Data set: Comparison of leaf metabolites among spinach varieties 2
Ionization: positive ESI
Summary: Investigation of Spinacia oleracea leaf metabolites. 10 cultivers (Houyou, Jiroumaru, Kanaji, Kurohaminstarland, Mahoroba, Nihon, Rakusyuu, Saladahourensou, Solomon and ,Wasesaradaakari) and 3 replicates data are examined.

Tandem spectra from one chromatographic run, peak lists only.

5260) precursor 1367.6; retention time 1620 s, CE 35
1134.3   1.00

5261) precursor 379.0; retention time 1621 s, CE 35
310.1   0.42
311.0   1.00

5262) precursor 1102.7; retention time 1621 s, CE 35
339.2   0.09
357.3   0.03
485.2   0.21
486.3   0.19
504.2   0.05
505.2   0.04
514.3   0.04
536.3   0.03
598.4   0.07
607.3   0.11
608.4   0.08
632.4   0.03
647.3   0.35
648.3   0.18
665.3   1.00
666.3   0.71
874.4   0.03
891.3   0.04
892.3   0.16
893.1   0.03
970.5   0.06
971.6   0.05
989.5   0.04
1043.6   0.10
1044.6   0.11
1074.5   0.03
1083.6   0.21
1084.5   0.36

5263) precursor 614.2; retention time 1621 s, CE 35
271.3   0.04
308.3   0.11
369.3   0.09
398.3   0.14
399.3   0.08
400.5   0.13
401.3   0.09
437.5   0.06
448.3   0.06
449.4   0.37
450.2   0.05
451.3   0.32
452.4   0.14
456.5   0.08
457.3   0.08
467.3   1.00
512.9   0.05
517.8   0.05
525.6   0.10
539.3   0.04
540.0   0.05
555.0   0.10
566.9   0.19
581.3   0.07
591.6   0.13
596.4   0.64
597.2   0.11
605.7   0.04

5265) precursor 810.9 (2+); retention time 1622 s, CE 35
308.3   0.03
439.1   0.02
538.3   0.02
666.1   0.12
667.0   0.03
679.8   0.29
680.5   0.24
722.6   0.09
727.8   0.07
728.6   0.03
736.6   1.00
737.5   0.10
788.1   0.19
789.0   0.03
793.2   0.09
794.0   0.05
801.6   0.04
994.5   0.04
1065.4   0.06
1066.5   0.03
1164.6   0.19
1165.6   0.09
1166.6   0.02
1221.6   0.08
1222.5   0.03

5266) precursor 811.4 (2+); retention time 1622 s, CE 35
308.3   0.03
456.2   0.03
666.2   0.16
667.1   0.03
680.2   0.52
681.0   0.20
722.9   0.15
723.8   0.03
728.1   0.06
736.4   0.44
737.1   1.00
737.9   0.09
780.4   0.03
788.3   0.13
789.0   0.09
793.7   0.11
794.4   0.04
801.8   0.04
994.4   0.03
995.6   0.04
1065.5   0.06
1066.6   0.09
1164.5   0.12
1165.5   0.22
1166.6   0.06
1221.5   0.07
1222.5   0.11
1223.5   0.03

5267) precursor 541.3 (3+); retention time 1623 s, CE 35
491.6   0.13
498.0   0.04
509.9   0.08
525.7   0.07
680.3   0.06
736.9   1.00

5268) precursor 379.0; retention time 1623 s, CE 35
310.0   0.29
311.0   1.00

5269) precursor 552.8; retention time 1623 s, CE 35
210.4   0.11
288.0   0.06
325.3   0.09
361.2   0.46
362.2   1.00
363.2   0.19
364.7   0.07
390.3   0.08
404.7   0.07
414.9   0.10
426.2   0.19
439.0   0.13
439.6   0.07
454.5   0.11
457.2   0.19
460.7   0.18
467.9   0.25
472.9   0.08
473.8   0.11
481.3   0.15
489.1   0.16
498.3   0.20
505.0   0.10
510.3   0.09
526.4   0.07
528.0   0.35
529.1   0.09
541.9   0.32

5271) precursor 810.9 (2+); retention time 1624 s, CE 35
308.3   0.03
438.7   0.03
665.8   0.17
666.6   0.07
671.4   0.04
680.1   0.90
681.0   0.08
722.7   0.16
723.5   0.04
727.7   0.09
736.4   1.00
737.0   0.90
779.6   0.03
787.9   0.15
788.6   0.12
792.8   0.06
793.4   0.09
794.1   0.05
801.7   0.05
994.5   0.06
995.4   0.02
1065.5   0.11
1066.5   0.08
1164.5   0.26
1165.5   0.17
1166.3   0.03
1221.6   0.13
1222.6   0.09

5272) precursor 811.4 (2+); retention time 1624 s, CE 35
308.2   0.03
666.2   0.15
667.0   0.04
680.2   0.56
680.9   0.15
723.0   0.11
723.7   0.03
728.0   0.03
736.8   1.00
737.6   0.32
788.3   0.12
789.0   0.07
793.6   0.14
794.6   0.04
802.2   0.08
994.5   0.03
995.5   0.03
1065.6   0.05
1066.5   0.08
1067.6   0.03
1164.6   0.07
1165.6   0.19
1166.6   0.06
1221.5   0.05
1222.6   0.08
1223.5   0.03

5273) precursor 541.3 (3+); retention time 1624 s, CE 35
482.1   0.02
491.6   0.13
509.9   0.11
525.9   0.10
583.2   0.02
680.3   0.05
736.3   0.14
737.0   1.00

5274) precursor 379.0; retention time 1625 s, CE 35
310.0   0.38
311.0   1.00

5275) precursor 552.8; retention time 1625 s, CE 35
297.2   0.14
324.3   0.33
325.6   0.16
361.4   0.30
362.2   1.00
363.4   0.18
416.9   0.15
438.2   0.15
451.4   0.16
457.1   0.18
460.5   0.54
468.1   0.19
473.9   0.43
495.8   0.33
498.4   0.25
518.7   0.20
520.1   0.17
528.1   0.28
529.2   0.55
529.9   0.38
530.8   0.20
532.6   0.14
533.8   0.26
534.5   0.21
536.5   0.19
538.3   0.22
541.9   0.77
543.7   0.21

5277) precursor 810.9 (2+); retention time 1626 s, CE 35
308.3   0.03
456.3   0.03
666.1   0.14
666.9   0.02
680.1   0.49
680.9   0.06
722.4   0.07
723.1   0.10
727.5   0.04
736.6   1.00
737.5   0.09
787.8   0.12
788.6   0.12
793.0   0.06
793.9   0.03
801.8   0.03
994.4   0.04
1065.5   0.08
1066.6   0.05
1164.6   0.18
1165.6   0.08
1166.7   0.02
1221.6   0.05
1222.6   0.06

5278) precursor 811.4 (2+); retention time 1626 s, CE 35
308.3   0.03
439.4   0.02
666.2   0.16
666.9   0.03
680.2   0.60
681.1   0.11
722.7   0.14
723.6   0.03
728.1   0.06
736.3   0.45
737.1   1.00
738.0   0.05
788.2   0.22
789.0   0.09
793.6   0.13
801.9   0.09
994.5   0.03
995.6   0.03
1065.5   0.05
1066.5   0.07
1067.5   0.04
1164.6   0.15
1165.6   0.22
1166.7   0.05
1221.5   0.06
1222.6   0.08
1223.6   0.03

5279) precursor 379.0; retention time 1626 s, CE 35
310.0   0.32
311.0   1.00

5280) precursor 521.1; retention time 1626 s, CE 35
345.1   1.00

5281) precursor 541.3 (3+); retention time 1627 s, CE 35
482.2   0.02
491.6   0.15
497.9   0.04
510.0   0.09
526.0   0.07
680.2   0.06
736.8   1.00
737.4   0.15

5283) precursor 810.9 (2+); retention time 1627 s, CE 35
308.2   0.04
456.2   0.03
538.5   0.03
666.1   0.17
671.5   0.03
680.0   0.77
681.0   0.11
682.0   0.03
722.6   0.29
723.5   0.05
727.7   0.06
728.5   0.02
736.3   1.00
737.1   0.83
788.2   0.38
789.0   0.02
793.3   0.18
794.0   0.04
801.6   0.06
994.4   0.06
995.6   0.04
1065.5   0.13
1066.5   0.06
1164.5   0.30
1165.5   0.18
1166.6   0.04
1221.6   0.12
1222.7   0.08

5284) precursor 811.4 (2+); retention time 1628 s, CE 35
456.3   0.02
666.1   0.12
667.0   0.03
680.2   0.50
680.9   0.06
722.7   0.14
723.5   0.02
727.8   0.04
728.5   0.04
736.1   0.06
736.7   1.00
737.6   0.22
787.9   0.06
788.6   0.16
793.2   0.09
793.9   0.05
801.4   0.02
802.3   0.06
994.6   0.04
995.6   0.03
1065.5   0.06
1066.4   0.05
1164.6   0.14
1165.6   0.14
1166.7   0.02
1221.6   0.06
1222.7   0.05

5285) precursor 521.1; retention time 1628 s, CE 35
345.1   1.00

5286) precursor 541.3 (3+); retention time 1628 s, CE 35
356.2   0.02
454.0   0.02
482.3   0.04
491.5   0.11
498.2   0.05
510.0   0.04
525.8   0.02
583.0   0.04
680.4   0.03
736.9   1.00

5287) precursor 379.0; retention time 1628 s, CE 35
310.0   0.30
311.0   1.00

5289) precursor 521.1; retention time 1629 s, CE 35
345.1   1.00

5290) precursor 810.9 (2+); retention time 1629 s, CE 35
308.4   0.02
456.3   0.02
666.0   0.15
679.9   0.34
680.5   0.24
722.4   0.08
723.0   0.06
723.6   0.03
727.7   0.06
736.6   1.00
737.4   0.14
788.1   0.18
789.1   0.03
793.2   0.05
794.0   0.02
801.7   0.04
994.4   0.04
1065.4   0.06
1066.5   0.04
1164.5   0.18
1165.6   0.09
1166.7   0.02
1221.6   0.07
1222.6   0.03

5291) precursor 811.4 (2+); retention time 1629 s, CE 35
308.3   0.03
538.3   0.02
666.1   0.14
667.1   0.04
679.8   0.21
680.5   0.45
681.4   0.04
722.8   0.15
723.5   0.04
727.6   0.03
728.6   0.04
736.7   1.00
737.5   0.32
780.3   0.02
788.0   0.09
788.6   0.17
793.5   0.12
802.0   0.06
994.4   0.05
995.5   0.03
1065.5   0.08
1066.4   0.08
1164.6   0.13
1165.6   0.13
1166.6   0.04
1221.5   0.05
1222.5   0.09

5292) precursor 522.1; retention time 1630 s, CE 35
345.2   0.35
346.1   1.00

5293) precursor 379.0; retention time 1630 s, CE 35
310.0   0.32
311.1   1.00

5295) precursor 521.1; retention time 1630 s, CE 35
345.1   1.00
